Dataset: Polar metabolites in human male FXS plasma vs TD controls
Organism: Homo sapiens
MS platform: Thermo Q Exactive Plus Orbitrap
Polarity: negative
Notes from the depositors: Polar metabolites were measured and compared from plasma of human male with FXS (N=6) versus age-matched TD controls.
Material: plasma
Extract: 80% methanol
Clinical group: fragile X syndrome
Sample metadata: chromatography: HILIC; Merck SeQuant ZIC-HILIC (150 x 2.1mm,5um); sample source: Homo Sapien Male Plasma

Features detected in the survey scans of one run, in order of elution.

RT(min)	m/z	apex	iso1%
6.76	218.068	8.0e4	-
6.76	197.082	7.9e4	-
6.76	266.116	7.8e4	-
6.76	249.089	7.6e4	-
6.76	246.099	7.4e4	-
6.76	281.116	6.8e4	-
6.76	271.095	6.5e4	-
6.76	342.043	2.6e5	11
6.76	360.052	1.2e5	13
6.76	389.143	7.3e4	-
6.76	420.021	6.8e4	19
6.78	151.060	7.8e5	-
6.78	406.903	2.6e5	-
6.78	391.155	2.3e5	18
6.78	413.999	2.1e5	20
6.78	150.022	1.9e5	-
6.78	119.049	1.3e5	-
6.78	266.089	1.1e5	-
6.78	447.164	1.0e5	32
6.78	371.134	1.0e5	-
6.78	242.041	8.8e4	-
6.78	102.018	8.4e4	-
6.78	323.988	7.5e4	-
6.81	383.123	7.3e5	24
6.81	186.086	6.1e5	-
6.81	202.048	4.0e5	-
6.81	432.009	2.6e5	22
6.81	163.039	2.0e5	-
6.81	76.003	1.7e5	-
6.81	405.105	1.0e5	31
6.81	107.049	8.6e4	-
6.81	134.060	7.8e4	-
6.81	126.018	7.6e4	-
6.81	212.023	6.4e4	-
6.81	324.073	1.6e5	15
6.83	170.996	7.1e5	-
6.83	140.071	2.2e5	-
6.83	154.061	1.8e5	-
6.83	165.018	1.5e5	-
6.83	358.003	1.0e5	-
6.83	366.053	7.8e4	-
6.85	232.028	5.9e5	12
6.85	177.040	5.6e5	-
6.85	411.090	9.7e4	14
6.85	123.901	7.9e4	-
6.88	135.044	3.4e5	-
6.88	484.880	7.8e4	-
6.88	136.998	7.4e4	-
6.90	174.961	2.6e5	-
6.90	205.072	1.5e5	-
6.90	146.054	1.4e5	-
6.90	312.899	1.3e5	-
6.90	199.073	1.1e5	-
6.90	158.035	9.8e4	-
6.90	189.040	9.7e4	-
6.90	185.046	8.4e4	-
6.90	213.077	8.1e4	-
6.90	155.045	7.7e4	-
6.90	247.094	7.5e4	-
6.90	259.119	7.4e4	-
6.90	285.041	6.7e4	-
6.91	317.051	1.1e5	12
6.93	155.946	6.7e5	-
6.93	133.051	5.3e5	-
6.93	233.924	5.2e5	-
6.93	115.014	1.1e5	-
6.93	98.035	1.0e5	-
6.93	336.899	1.0e5	-
6.93	188.093	9.7e4	-
6.93	99.044	9.0e4	-
6.93	176.046	8.8e4	-
6.93	126.027	8.1e4	-
6.93	158.054	7.8e4	-
6.93	100.003	7.8e4	-
6.93	182.046	7.4e4	-
6.93	84.019	7.1e4	-
6.95	269.063	2.2e5	11
6.95	137.939	1.2e5	-
6.95	124.006	1.0e5	-
6.95	204.030	8.7e4	-
6.95	95.013	7.2e4	-
6.95	165.066	6.8e4	-
6.97	80.964	5.7e5	-
6.97	156.943	4.2e5	-
6.97	134.972	1.0e5	-
6.97	143.070	8.7e4	-
6.98	277.086	7.1e4	-
7.00	77.968	4.8e5	-
7.00	114.018	3.6e5	-
7.00	217.082	2.8e5	-
7.00	94.976	1.7e5	-
7.00	229.072	9.3e4	-
7.00	94.949	8.8e4	-
7.00	140.034	7.6e4	-
7.00	175.953	7.3e4	-
7.02	137.986	1.2e5	-
7.02	133.032	9.7e4	-
7.02	94.991	9.5e4	-
7.04	126.018	7.7e4	-
7.04	195.905	7.6e4	-
7.04	117.054	7.3e4	-
7.04	146.081	6.9e4	-
7.04	139.039	6.6e4	-
7.04	340.986	6.5e4	-
7.07	167.011	3.0e5	-
7.07	386.973	1.7e5	23
7.07	167.009	1.4e5	-
7.07	167.044	8.6e4	-
7.09	141.018	3.7e5	-
7.09	287.052	1.6e5	7
7.09	80.915	1.6e5	-
7.09	74.992	1.2e5	-
7.09	151.039	1.0e5	-
7.12	303.058	4.4e5	-
7.12	144.029	1.6e5	-
7.12	308.995	1.3e5	-
7.12	127.039	9.2e4	-
7.12	171.077	9.0e4	-
7.12	316.981	1.2e5	-
7.12	238.007	8.4e4	-
7.14	91.029	7.7e5	-
7.14	182.031	7.6e5	-
7.14	239.003	3.7e5	-
7.14	139.025	2.0e5	-
7.14	139.006	1.9e5	-
7.14	173.008	9.6e4	-
7.14	228.995	7.5e4	-
7.14	240.100	6.9e4	-
7.16	222.098	2.3e5	-
7.16	173.092	2.1e5	-
7.16	94.976	1.6e5	-
7.16	96.019	1.0e5	-
7.16	156.004	8.3e4	-
7.16	297.022	6.6e4	-
7.17	479.197	8.9e4	21
7.19	166.012	7.2e5	-
7.19	93.033	6.6e5	-
7.19	180.999	6.3e5	-
7.19	189.002	5.1e5	-
7.19	165.005	4.7e5	-
7.19	124.014	4.1e5	-
7.19	183.015	3.6e5	-
7.19	173.082	3.5e5	-
7.19	112.998	2.8e5	-
7.19	199.010	2.3e5	-
7.19	87.019	2.1e5	-
7.19	108.032	9.4e4	-
7.19	112.014	9.0e4	-
7.19	95.011	7.7e4	-
7.19	236.077	6.9e4	-
7.19	335.033	9.1e4	-
7.19	493.213	8.0e4	29
7.21	82.040	6.0e5	-
7.21	124.050	6.0e5	-
7.21	108.019	6.0e5	-
7.21	110.035	5.7e5	-
7.21	187.062	4.5e5	-
7.21	125.034	4.2e5	-
7.21	95.024	4.0e5	-
7.21	137.035	4.0e5	-
7.21	119.024	3.6e5	-
7.21	184.062	2.8e5	-
7.21	134.071	2.4e5	-
7.21	120.019	2.4e5	-
7.21	123.019	2.2e5	-
7.21	160.062	2.1e5	-
7.21	164.082	1.9e5	-
7.21	211.073	1.9e5	-
7.21	163.024	1.4e5	-
7.21	97.003	1.4e5	-
7.21	98.035	1.3e5	-
7.21	182.046	1.3e5	-
7.21	149.035	1.1e5	-
7.21	126.055	9.6e4	-
7.21	170.046	9.4e4	-
7.21	155.045	7.1e4	-
7.21	379.013	6.5e4	-
7.23	150.066	7.2e5	-
7.23	175.061	7.0e5	-
7.23	189.077	6.0e5	-
7.23	202.073	4.0e5	-
7.23	173.046	3.7e5	-
7.23	258.982	3.3e5	-
7.23	196.062	2.4e5	-
7.23	111.055	2.1e5	-
7.23	147.030	2.0e5	-
7.23	162.078	2.0e5	-
7.23	199.062	1.4e5	-
7.23	547.042	1.3e5	16
7.26	228.089	2.7e5	-
7.26	164.038	1.2e5	-
7.26	103.002	1.1e5	-
7.26	251.105	1.0e5	-
7.26	132.038	9.3e4	-
7.26	144.065	8.7e4	-
7.26	255.087	7.8e4	-
7.26	333.069	7.7e4	-
7.26	259.095	6.6e4	-
7.26	245.114	6.6e4	-
7.26	299.820	7.0e4	-
